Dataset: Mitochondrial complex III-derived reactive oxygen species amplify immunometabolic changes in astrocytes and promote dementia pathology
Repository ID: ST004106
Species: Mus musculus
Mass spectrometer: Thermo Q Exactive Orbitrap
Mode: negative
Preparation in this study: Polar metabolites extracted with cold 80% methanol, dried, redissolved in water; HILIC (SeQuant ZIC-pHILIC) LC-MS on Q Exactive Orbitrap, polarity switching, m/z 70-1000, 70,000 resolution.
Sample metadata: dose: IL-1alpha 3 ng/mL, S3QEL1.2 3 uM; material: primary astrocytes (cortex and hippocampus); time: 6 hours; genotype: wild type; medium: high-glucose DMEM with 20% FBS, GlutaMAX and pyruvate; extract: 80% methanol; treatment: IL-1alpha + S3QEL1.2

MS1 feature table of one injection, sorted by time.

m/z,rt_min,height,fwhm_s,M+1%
262.955,6.19,3.3e4,121,-
161.082,6.21,3.6e5,13,8
447.034,6.21,9.0e4,61,25
151.061,6.21,8.2e4,19,-
146.908,6.21,5.4e4,23,-
514.672,6.23,6.4e4,28,50
232.974,6.23,3.7e4,9,-
141.011,6.25,3.1e4,45,-
217.022,6.30,3.4e4,15,-
220.009,6.32,1.2e5,15,-
321.019,6.32,5.9e4,13,-
366.033,6.32,4.2e4,72,-
381.028,6.32,4.0e4,15,-
136.028,6.32,3.0e4,13,-
217.034,6.34,2.3e5,16,8
299.037,6.34,1.1e5,15,-
192.990,6.34,8.6e4,15,-
359.046,6.34,5.4e4,16,-
157.013,6.34,4.8e4,21,-
277.043,6.34,3.6e4,15,-
194.987,6.34,3.3e4,15,-
293.052,6.34,2.8e4,11,-
500.657,6.39,3.5e4,37,-
425.040,6.41,3.6e4,50,45
222.044,6.43,3.1e4,15,-
342.966,6.43,3.1e4,56,-
122.025,6.45,4.2e5,25,-
365.031,6.45,2.2e5,68,-
343.037,6.45,6.7e4,48,-
299.002,6.48,2.9e4,77,-
204.065,6.50,3.4e5,26,11
187.010,6.50,7.0e4,142,-
226.083,6.50,5.9e4,13,-
145.098,6.50,5.9e4,28,-
242.013,6.50,5.5e4,20,-
231.978,6.50,5.4e4,9,-
236.971,6.50,5.2e4,7,-
260.963,6.50,4.3e4,55,-
234.976,6.52,1.4e5,9,-
232.975,6.52,7.9e4,21,-
